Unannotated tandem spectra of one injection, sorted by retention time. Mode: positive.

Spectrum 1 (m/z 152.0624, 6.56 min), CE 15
TOP [above 50% of base peak]: 152.0624. MID [4-15%]: 108.0463 / 109.0848 / 126.0431 / 126.0483 / 145.0678 / 149.0406. LOW [below 4%]: 115.0548 / 127.0538 / 141.0718 / 150.0465.

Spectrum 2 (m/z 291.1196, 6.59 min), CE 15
TOP [above 50% of base peak]: 102.0280 / 144.0208 / 146.9561 / 169.9365 / 171.0934 / 186.9323 / 195.2416 / 203.8968 / 203.9676 / 210.1025 / 226.2431 / 232.0150 / 253.9611 / 291.1209. HIGH [15-50%]: 136.0146 / 142.9277 / 157.8985 / 157.9179 / 159.0437 / 165.9803 / 205.1689 / 223.2172.

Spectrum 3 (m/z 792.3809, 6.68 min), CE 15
TOP [above 50% of base peak]: 254.7245 / 266.8241 / 367.1283 / 456.5403. HIGH [15-50%]: 112.8987 / 256.7998 / 541.3463. MID [4-15%]: 121.1002 / 135.1179 / 143.0896 / 153.1294 / 154.9957 / 231.1436 / 239.0687 / 245.0052 / 344.1910 / 347.1094 / 384.0583 / 446.1602 / 449.1151 / 519.1963 / 787.7302.

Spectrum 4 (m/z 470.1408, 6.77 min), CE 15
TOP [above 50% of base peak]: 167.0859 / 278.8772 / 296.1654 / 297.1419 / 412.0548. HIGH [15-50%]: 111.9969 / 123.0460 / 127.0021 / 147.1165 / 149.1290 / 159.1187 / 167.0806 / 233.1328 / 243.0693 / 250.1167 / 251.0958 / 276.0924 / 295.1897 / 297.1094 / 308.0905 / 397.1898 / 427.1447.

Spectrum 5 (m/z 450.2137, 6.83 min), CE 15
TOP [above 50% of base peak]: 275.1613 / 277.1763. HIGH [15-50%]: 276.1672. MID [4-15%]: 199.0201. LOW [below 4%]: 107.0850 / 121.1041 / 133.0678 / 147.0815 / 163.1504 / 189.1228 / 214.1687 / 221.7751 / 229.1936 / 263.9223 / 273.1447 / 275.1183 / 275.1997 / 276.1513 / 276.2370 / 277.1560 / 369.0469 / 419.3637.

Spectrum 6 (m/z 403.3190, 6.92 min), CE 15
TOP [above 50% of base peak]: 105.0704 / 107.0852 / 109.0992 / 127.0564 / 131.0859 / 181.0132 / 182.9575 / 191.1096 / 195.1362 / 229.9330 / 233.1874 / 284.1934 / 302.1250. HIGH [15-50%]: 119.0863 / 128.0619 / 145.1041 / 183.0825 / 198.0872 / 241.1569 / 303.9150 / 331.1876 / 359.1840.

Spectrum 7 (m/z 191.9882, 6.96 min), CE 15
TOP [above 50% of base peak]: 152.0614. HIGH [15-50%]: 115.0559 / 120.0928 / 128.0610 / 138.0689 / 150.0450 / 151.0535 / 153.0640 / 163.0876 / 165.0694 / 166.0759 / 166.0816 / 167.0825 / 178.0818 / 180.0938. MID [4-15%]: 105.0685 / 108.0914 / 110.9508 / 110.9922 / 113.9652 / 151.0751 / 165.0522.

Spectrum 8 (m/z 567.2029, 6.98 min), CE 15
TOP [above 50% of base peak]: 391.1721. HIGH [15-50%]: 124.9709 / 185.0415 / 356.2935 / 361.0745 / 392.1766 / 567.2036. MID [4-15%]: 133.1001 / 199.0216 / 217.0357 / 229.1203 / 274.8242 / 339.2665 / 356.3019 / 357.2972 / 363.0804 / 391.2386. LOW [below 4%]: 109.1020 / 201.1710 / 217.0286 / 321.2544 / 362.0783.

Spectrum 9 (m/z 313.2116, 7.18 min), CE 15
TOP [above 50% of base peak]: 117.0706 / 129.0694 / 143.9512 / 161.1317 / 162.0948 / 174.9702 / 177.0922 / 186.9014 / 245.0855 / 257.1647. HIGH [15-50%]: 101.0725 / 131.0887 / 133.1006 / 141.0691 / 142.0767 / 144.0830 / 149.0942 / 201.1636 / 215.1785 / 216.1716 / 217.0956 / 270.1570.

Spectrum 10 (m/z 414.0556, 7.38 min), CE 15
TOP [above 50% of base peak]: 107.0853 / 159.1191 / 185.1299 / 250.0854 / 264.0858 / 267.0650 / 288.0804 / 312.0632 / 313.0741 / 393.0515 / 394.0460. HIGH [15-50%]: 135.0391 / 139.0206 / 147.0806 / 201.1601 / 235.0609 / 263.0818 / 268.0688 / 305.0708 / 336.8938 / 393.0627 / 414.0615.

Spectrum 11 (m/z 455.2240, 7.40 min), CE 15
TOP [above 50% of base peak]: 117.0726 / 119.0872 / 121.1031 / 141.0747 / 143.0146 / 145.0998 / 157.0348 / 163.1137 / 171.0799 / 177.1106 / 181.0853 / 186.0161 / 199.1142 / 215.1070 / 217.0312 / 233.0669 / 246.8294 / 262.1820 / 281.2411 / 282.1537 / 374.1286 / 374.2477.

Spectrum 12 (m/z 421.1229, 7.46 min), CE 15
TOP [above 50% of base peak]: 115.0555 / 118.0885 / 123.0798 / 164.0801 / 169.0203 / 185.9594 / 197.1318 / 203.1766 / 227.1207 / 234.0696 / 256.1445 / 275.2363 / 305.1397 / 307.8244 / 323.0476 / 363.2076 / 382.0876 / 392.0590. HIGH [15-50%]: 207.0707 / 218.0467 / 277.0047 / 291.1974.

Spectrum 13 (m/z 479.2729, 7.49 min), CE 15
TOP [above 50% of base peak]: 123.0561 / 174.8254 / 438.2982. HIGH [15-50%]: 126.9709 / 143.0739 / 146.0605 / 147.1138 / 149.1341 / 200.0825 / 258.2294 / 286.2174 / 302.2103 / 304.2139 / 307.1831 / 330.2104 / 343.9977 / 347.2355 / 348.2334 / 386.1547 / 439.3002 / 441.1750 / 441.1880.

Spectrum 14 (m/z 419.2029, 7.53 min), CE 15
TOP [above 50% of base peak]: 105.0685 / 110.1031 / 121.0995 / 126.0925 / 130.0656 / 147.1144 / 159.1177 / 161.1341 / 174.1367 / 192.1474 / 200.1171 / 241.1005 / 245.1117 / 245.1507 / 337.1291 / 355.1718 / 355.2216 / 381.1569. HIGH [15-50%]: 129.0691 / 145.1005 / 199.0646 / 220.1715.

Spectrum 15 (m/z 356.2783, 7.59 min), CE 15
TOP [above 50% of base peak]: 102.0338 / 118.0739 / 147.0781 / 199.0494 / 298.2391 / 303.2285 / 311.1811 / 356.2831. HIGH [15-50%]: 105.0707 / 111.0853 / 124.9887 / 133.1022 / 135.9931 / 141.0707 / 146.1096 / 157.0375 / 183.9976 / 225.0257 / 246.1630 / 252.8569 / 274.1060 / 282.8605.

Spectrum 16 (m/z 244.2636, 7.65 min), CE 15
TOP [above 50% of base peak]: 116.0568 / 128.0611 / 148.0871 / 167.0857 / 175.1534. HIGH [15-50%]: 108.0668 / 123.0135 / 129.0721 / 175.0748 / 186.1368 / 217.1553.

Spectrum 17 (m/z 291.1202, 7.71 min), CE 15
TOP [above 50% of base peak]: 137.0581 / 144.0543 / 186.1003 / 190.1452. HIGH [15-50%]: 107.0604 / 115.0537 / 119.0821 / 126.0581 / 131.0474 / 133.1032 / 136.9482 / 162.0323 / 165.0684 / 168.0643 / 172.1204 / 179.0677 / 209.1294 / 210.1452 / 225.1654 / 231.1770 / 236.1137 / 262.7629.

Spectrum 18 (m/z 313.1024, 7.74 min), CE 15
TOP [above 50% of base peak]: 126.1309 / 141.0679 / 190.1239. HIGH [15-50%]: 117.0734 / 119.0735 / 119.0781 / 120.8819 / 124.1125 / 129.0504 / 129.0697 / 132.0788 / 133.9304 / 188.1331 / 194.9075 / 203.0335 / 215.8264 / 223.1061 / 249.1761 / 255.2020 / 266.1215 / 272.1630 / 280.2244.

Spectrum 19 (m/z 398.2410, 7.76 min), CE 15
TOP [above 50% of base peak]: 398.2412.

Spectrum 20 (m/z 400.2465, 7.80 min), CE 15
TOP [above 50% of base peak]: 255.8096. HIGH [15-50%]: 203.1444 / 217.0540 / 400.2438. MID [4-15%]: 117.0710 / 119.0830 / 161.1297 / 175.0302 / 175.1512 / 192.9371 / 202.0786 / 209.1341 / 219.1747 / 259.0103 / 260.8214 / 303.1073 / 324.1847 / 343.1292 / 382.3229 / 385.2343.

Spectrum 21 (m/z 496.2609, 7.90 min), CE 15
TOP [above 50% of base peak]: 321.2413 / 342.6778. HIGH [15-50%]: 143.9341 / 215.1300 / 275.1348 / 281.1507 / 311.6776 / 319.2664 / 321.2617 / 322.2451 / 364.8330 / 366.4211 / 369.2194 / 376.8665 / 395.8702 / 416.8056 / 435.9184 / 453.0962 / 459.0205 / 468.2160 / 479.2406 / 485.4835.

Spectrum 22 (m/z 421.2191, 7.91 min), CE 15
TOP [above 50% of base peak]: 137.1364 / 162.1369 / 175.1482 / 203.0896 / 249.1243 / 265.2449 / 271.1536 / 276.1495 / 287.0841 / 288.0213. HIGH [15-50%]: 153.8963 / 168.8967 / 199.0191 / 217.0354 / 279.1810 / 289.0148 / 292.0783 / 319.7741 / 346.9201 / 406.1573 / 406.3602.

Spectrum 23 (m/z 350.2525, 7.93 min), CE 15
TOP [above 50% of base peak]: 105.0723 / 115.0555 / 115.0972 / 115.1074. HIGH [15-50%]: 117.0715 / 130.0543 / 158.0717 / 160.0346 / 161.1298 / 175.1101 / 179.0377 / 180.0730 / 186.9927 / 204.0666 / 218.8543 / 238.1741 / 272.9728 / 308.2605.

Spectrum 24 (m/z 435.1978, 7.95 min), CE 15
TOP [above 50% of base peak]: 140.9282 / 224.1387 / 348.7595. HIGH [15-50%]: 150.9212 / 167.7997 / 181.1715 / 213.9920 / 214.7803 / 233.7987 / 249.0331 / 265.0089 / 269.1152 / 295.2884 / 330.2884 / 335.7758 / 336.8286 / 364.9376 / 372.6704 / 377.9323 / 377.9912 / 396.0068 / 401.2436.

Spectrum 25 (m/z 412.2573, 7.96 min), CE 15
TOP [above 50% of base peak]: 322.0503 / 412.2585. HIGH [15-50%]: 117.0707 / 125.0985 / 191.0700 / 197.0430 / 216.8447 / 283.1269 / 312.0688 / 313.0799 / 327.1125 / 333.1877 / 336.1029 / 379.2301. MID [4-15%]: 107.0607 / 136.9890 / 210.0848 / 214.1426 / 324.0209 / 333.0840 / 384.0556 / 400.3113.

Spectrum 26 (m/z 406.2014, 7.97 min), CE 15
TOP [above 50% of base peak]: 229.2635. HIGH [15-50%]: 135.0053 / 159.1184 / 177.1579 / 186.1817 / 237.9212 / 253.8691 / 265.0707 / 329.2694 / 331.1408 / 341.2238 / 360.1910 / 392.1380. MID [4-15%]: 139.0242 / 199.0927 / 214.8448 / 229.1212 / 318.2403 / 326.0239 / 335.0812 / 363.1526.

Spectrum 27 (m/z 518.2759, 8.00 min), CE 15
TOP [above 50% of base peak]: 183.1212 / 201.1289 / 217.0334 / 245.8853 / 276.7401 / 343.2646 / 360.2210 / 415.8203 / 425.2468 / 429.1161 / 473.1425 / 501.2846 / 503.2143. HIGH [15-50%]: 132.9896 / 151.1082 / 173.0843 / 187.0042 / 241.0549 / 258.8592 / 258.9330 / 294.0832 / 425.1192.

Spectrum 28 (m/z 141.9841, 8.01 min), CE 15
TOP [above 50% of base peak]: 123.0457. HIGH [15-50%]: 129.0702.

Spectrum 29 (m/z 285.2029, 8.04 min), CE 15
TOP [above 50% of base peak]: 194.0672 / 285.2019. HIGH [15-50%]: 136.0953 / 174.8616 / 186.1206 / 189.1551 / 219.1460 / 228.1134 / 244.1684 / 268.2918. MID [4-15%]: 116.9514 / 128.0586 / 129.0671 / 131.9220 / 143.1554 / 147.1059 / 161.0280 / 185.1314 / 192.8756 / 215.9253 / 239.7282.

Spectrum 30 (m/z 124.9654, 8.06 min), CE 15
TOP [above 50% of base peak]: 113.3022.

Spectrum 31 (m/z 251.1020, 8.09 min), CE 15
TOP [above 50% of base peak]: 251.1012. HIGH [15-50%]: 104.8484 / 113.1374 / 135.9933 / 140.8790 / 160.1010 / 171.1589 / 172.9319 / 177.2016 / 190.8803 / 193.8131 / 209.1180 / 209.8063 / 214.8466 / 221.9444 / 223.1568 / 225.7593 / 235.0879 / 238.1572 / 238.8257 / 238.8796 / 242.8845.

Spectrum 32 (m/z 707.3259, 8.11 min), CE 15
TOP [above 50% of base peak]: 699.3885. HIGH [15-50%]: 248.8178 / 277.8676 / 511.1903 / 532.3329 / 597.1277 / 622.0610 / 665.0736 / 668.4916 / 683.9042. MID [4-15%]: 103.0146 / 185.8851 / 303.0564 / 395.1680 / 422.1503 / 438.6982 / 458.8007 / 501.8904 / 524.6464 / 543.0923 / 614.7212 / 626.1368.

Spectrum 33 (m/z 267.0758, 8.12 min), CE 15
TOP [above 50% of base peak]: 100.8805. HIGH [15-50%]: 100.8657 / 156.8920 / 184.9579 / 208.1145. MID [4-15%]: 101.0395 / 157.8905 / 184.1104 / 188.0862 / 194.1027 / 206.1060 / 210.1277 / 217.0850 / 225.1149.

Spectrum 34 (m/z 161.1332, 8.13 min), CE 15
TOP [above 50% of base peak]: 107.0763 / 113.0372 / 119.9557 / 149.0858.

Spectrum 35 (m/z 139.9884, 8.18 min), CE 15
TOP [above 50% of base peak]: 114.4627. HIGH [15-50%]: 108.2388.

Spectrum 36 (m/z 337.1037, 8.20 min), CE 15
TOP [above 50% of base peak]: 197.1339 / 223.1527 / 237.8335 / 238.8727 / 265.1133. HIGH [15-50%]: 109.1017 / 140.8737 / 166.9856 / 184.9921 / 211.1009 / 247.0793 / 254.9323 / 292.7360 / 337.1051.

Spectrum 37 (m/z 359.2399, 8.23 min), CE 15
TOP [above 50% of base peak]: 359.2403. LOW [below 4%]: 113.0166 / 122.0882 / 131.0541 / 133.1285 / 164.9205 / 170.0199 / 205.7956 / 211.1033 / 238.1705 / 243.1989 / 255.2115 / 281.0214 / 282.1904 / 283.7039 / 305.7743 / 312.2446 / 313.1052 / 327.2855 / 327.8242 / 346.0372 / 346.2713.

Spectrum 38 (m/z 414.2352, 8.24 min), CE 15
TOP [above 50% of base peak]: 414.2356. HIGH [15-50%]: 396.2204 / 396.2280. MID [4-15%]: 257.2646 / 325.2045 / 397.2271 / 397.3112. LOW [below 4%]: 163.1456 / 229.1166 / 280.0063 / 329.1685 / 329.1792 / 329.3058 / 330.1783 / 340.0478 / 343.1537 / 369.2088 / 391.2224 / 394.6889 / 397.4623 / 399.2523 / 411.7385.

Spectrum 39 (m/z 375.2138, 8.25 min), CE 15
TOP [above 50% of base peak]: 130.8685. HIGH [15-50%]: 269.7714. MID [4-15%]: 107.0503 / 136.8580 / 144.0955 / 150.0671 / 162.9411 / 184.8951 / 196.1077 / 201.1614 / 215.1775 / 240.2699 / 273.1639 / 292.2005 / 293.1856 / 295.3330 / 312.3296 / 313.3231 / 351.7662 / 356.9842 / 359.0887 / 369.9706.

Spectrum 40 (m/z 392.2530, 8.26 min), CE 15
TOP [above 50% of base peak]: 112.0378 / 149.0245 / 163.1456 / 181.1013 / 241.1752 / 270.1150 / 270.1636 / 375.2610 / 389.7664. HIGH [15-50%]: 149.0194 / 154.0488 / 178.0228 / 217.1182 / 305.1161 / 308.1961.

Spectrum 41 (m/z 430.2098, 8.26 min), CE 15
TOP [above 50% of base peak]: 112.0412. HIGH [15-50%]: 298.3012. MID [4-15%]: 132.9813 / 175.0406 / 187.1476 / 204.0865 / 223.1320 / 226.0449 / 245.9133 / 251.0441 / 256.8579 / 271.2325 / 284.0844 / 333.2041 / 349.0154 / 392.0540 / 403.3775 / 416.2713.

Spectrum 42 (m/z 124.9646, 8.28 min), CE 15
TOP [above 50% of base peak]: 114.0939 / 120.1131. HIGH [15-50%]: 101.9736 / 102.0413.

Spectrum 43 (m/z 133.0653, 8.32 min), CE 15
TOP [above 50% of base peak]: 120.0093.

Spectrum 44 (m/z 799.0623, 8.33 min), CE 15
TOP [above 50% of base peak]: 327.0989 / 435.5284 / 496.2365 / 543.3516 / 619.4122 / 626.0356 / 655.4332 / 678.1548. HIGH [15-50%]: 302.7853 / 386.9982 / 408.8071 / 456.2654 / 462.6567 / 485.2098 / 495.2290 / 495.2390 / 525.0660 / 550.6610 / 600.1615 / 621.8782 / 744.9656 / 752.7764.

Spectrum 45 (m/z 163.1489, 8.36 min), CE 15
TOP [above 50% of base peak]: 122.0077 / 122.0865 / 123.0168 / 127.8762 / 133.0831 / 137.0898 / 137.8833 / 145.0906 / 150.0280 / 152.0197 / 155.1263 / 157.1308 / 158.9093. HIGH [15-50%]: 121.0896 / 160.1975.

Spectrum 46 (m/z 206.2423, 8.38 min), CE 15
TOP [above 50% of base peak]: 155.8580. HIGH [15-50%]: 100.9460 / 124.9661 / 133.8683 / 166.0704 / 192.0864. MID [4-15%]: 100.9579 / 117.0711 / 126.9613 / 165.0707 / 193.0992.

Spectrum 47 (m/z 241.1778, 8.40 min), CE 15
TOP [above 50% of base peak]: 180.0578 / 185.1324 / 227.0615. HIGH [15-50%]: 142.0539 / 183.0378 / 200.2007 / 211.1221.

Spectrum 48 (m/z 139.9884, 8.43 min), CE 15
TOP [above 50% of base peak]: 103.7496 / 114.6296 / 115.0537 / 128.0627 / 133.3592.

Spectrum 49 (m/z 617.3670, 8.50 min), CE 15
TOP [above 50% of base peak]: 617.3634. MID [4-15%]: 304.1257 / 354.6613 / 475.4873 / 492.5335 / 521.6763 / 532.3266 / 558.7426. LOW [below 4%]: 254.2974 / 307.1793 / 317.2466 / 345.8445 / 375.1984 / 379.9384 / 473.3280 / 474.4810 / 501.0915 / 513.5349 / 550.1838 / 577.0389 / 599.8451 / 615.6072.

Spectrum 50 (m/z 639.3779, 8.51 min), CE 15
TOP [above 50% of base peak]: 225.1652 / 639.3765. MID [4-15%]: 171.0673 / 196.0361 / 245.1394 / 245.1884 / 298.8970 / 330.3698 / 371.3122 / 401.1479 / 482.4802 / 483.0150 / 542.4259 / 546.7224 / 559.9111 / 564.5654 / 572.8088 / 588.9066 / 596.8150 / 596.8286 / 603.8702 / 616.2913.

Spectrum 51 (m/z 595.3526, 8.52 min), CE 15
TOP [above 50% of base peak]: 595.3503 / 595.3615. MID [4-15%]: 171.0645 / 419.2199 / 419.2815 / 465.2497 / 530.6035 / 557.3101 / 585.0629. LOW [below 4%]: 110.0962 / 196.0350 / 262.8549 / 287.0205 / 314.1323 / 407.1923 / 420.2753 / 450.7962 / 457.1506 / 466.2602 / 471.0606 / 509.2665 / 510.2731.

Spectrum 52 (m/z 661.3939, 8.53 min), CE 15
TOP [above 50% of base peak]: 396.2375 / 661.3888. HIGH [15-50%]: 190.0411 / 403.8875 / 431.3332 / 451.5075 / 542.9832 / 595.9678. MID [4-15%]: 200.8594 / 218.0369 / 227.1274 / 228.0076 / 326.7963 / 349.1836 / 399.1313 / 399.3241 / 401.1602 / 412.8305 / 495.2687 / 545.6543 / 550.7025 / 635.3844.

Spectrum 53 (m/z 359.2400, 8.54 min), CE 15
TOP [above 50% of base peak]: 119.0858 / 229.7899 / 359.2380. HIGH [15-50%]: 120.0906 / 240.2724. MID [4-15%]: 115.0538 / 117.0695 / 133.0802 / 137.0426 / 193.0901 / 208.1346 / 240.2656 / 241.2720 / 247.1412. LOW [below 4%]: 104.0624 / 112.9720 / 113.9707 / 175.9957 / 177.1026 / 192.1165 / 229.8111 / 229.8526.

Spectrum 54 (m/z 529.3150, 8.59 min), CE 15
TOP [above 50% of base peak]: 529.3181. HIGH [15-50%]: 135.9856 / 149.0993 / 155.0501 / 199.0964 / 304.7938 / 332.9894 / 382.3592 / 389.7263 / 419.2410 / 446.8258 / 464.2514 / 482.7497. MID [4-15%]: 115.0752 / 288.1881 / 314.7988 / 315.7598 / 322.8946 / 353.2233 / 398.1038 / 424.2174 / 513.2138.

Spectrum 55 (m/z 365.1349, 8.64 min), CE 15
TOP [above 50% of base peak]: 206.2096 / 365.1359. HIGH [15-50%]: 106.0069 / 108.1077 / 110.0121 / 176.8954 / 209.0728 / 240.0665 / 262.8089 / 263.8541 / 266.2639 / 281.8159 / 284.1874 / 294.3573 / 296.2727 / 337.2269 / 350.2876. MID [4-15%]: 114.9179 / 277.2743 / 290.9021 / 320.1775 / 329.0559.

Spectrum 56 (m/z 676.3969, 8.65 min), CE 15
TOP [above 50% of base peak]: 114.9294 / 676.3975. HIGH [15-50%]: 610.7253 / 654.0471. MID [4-15%]: 173.0979 / 227.1239 / 313.7991 / 349.1754 / 496.2216 / 538.7053 / 540.7488 / 543.8659 / 559.2988 / 592.8265 / 593.3293 / 601.3536 / 605.0541 / 634.0903 / 638.5477 / 647.8576 / 668.7197 / 674.8799.

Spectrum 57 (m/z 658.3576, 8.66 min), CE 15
TOP [above 50% of base peak]: 158.0461 / 233.9673 / 283.2617 / 322.8620 / 357.3847 / 361.1793 / 371.0061 / 421.5177 / 459.2454 / 464.3835 / 471.2411 / 472.2459 / 481.7256 / 491.1714 / 514.0269 / 548.0517 / 556.8480 / 568.1245 / 596.8500 / 612.6437 / 626.3804 / 630.0034.

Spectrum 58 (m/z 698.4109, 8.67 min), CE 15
TOP [above 50% of base peak]: 698.4075. HIGH [15-50%]: 241.7729 / 283.9831. MID [4-15%]: 391.7122 / 555.0652 / 593.3442 / 630.0421 / 631.1476 / 640.4358 / 678.0524. LOW [below 4%]: 222.8079 / 251.1001 / 383.7418 / 385.1824 / 420.2340 / 477.6550 / 575.5114 / 579.3139 / 597.6312 / 642.3660 / 652.3605 / 652.3885.

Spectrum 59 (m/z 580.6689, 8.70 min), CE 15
TOP [above 50% of base peak]: 580.6702. HIGH [15-50%]: 196.7988 / 337.6924 / 425.9981 / 516.7734 / 536.6326 / 548.7944 / 550.3075 / 552.3087 / 556.9822 / 560.6805 / 562.8212 / 569.8266. MID [4-15%]: 204.9112 / 212.7949 / 292.0315 / 294.8412 / 297.0161 / 309.8595 / 331.1763 / 504.2248 / 575.7764.

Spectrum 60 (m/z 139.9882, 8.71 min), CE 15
TOP [above 50% of base peak]: 104.4913 / 116.2204. HIGH [15-50%]: 137.5799.

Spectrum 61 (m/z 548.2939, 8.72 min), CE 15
TOP [above 50% of base peak]: 229.8726 / 243.1181 / 341.2710 / 419.3368 / 452.2283 / 477.1933 / 520.3093 / 527.3121. HIGH [15-50%]: 157.0676 / 166.0900 / 177.1129 / 235.0567 / 313.2572 / 384.1023 / 398.2148 / 420.2141 / 421.2342 / 461.2900 / 487.7378 / 491.8351 / 527.0560 / 529.2910.

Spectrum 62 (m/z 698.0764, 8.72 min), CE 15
TOP [above 50% of base peak]: 698.0716. HIGH [15-50%]: 220.0892. MID [4-15%]: 626.3346 / 654.3828 / 659.7050 / 674.3903 / 674.6937 / 674.7265 / 675.3682 / 688.0651. LOW [below 4%]: 163.1140 / 459.3999 / 586.0695 / 595.8267 / 613.3071 / 636.3416 / 640.0377 / 647.8473 / 673.3901 / 674.0557 / 679.7033 / 691.4205.

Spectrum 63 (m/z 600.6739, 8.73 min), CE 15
TOP [above 50% of base peak]: 192.7955. HIGH [15-50%]: 121.0675 / 170.0896 / 298.0148 / 365.2137 / 394.8202 / 522.7819 / 559.2852 / 573.8173 / 580.6667 / 581.0011 / 582.3965 / 583.9681 / 600.6749. MID [4-15%]: 158.0346 / 178.0262 / 201.9848 / 259.1094 / 383.7384 / 507.2868 / 533.2849 / 582.3271.

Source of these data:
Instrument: Waters SYNAPT G2-S
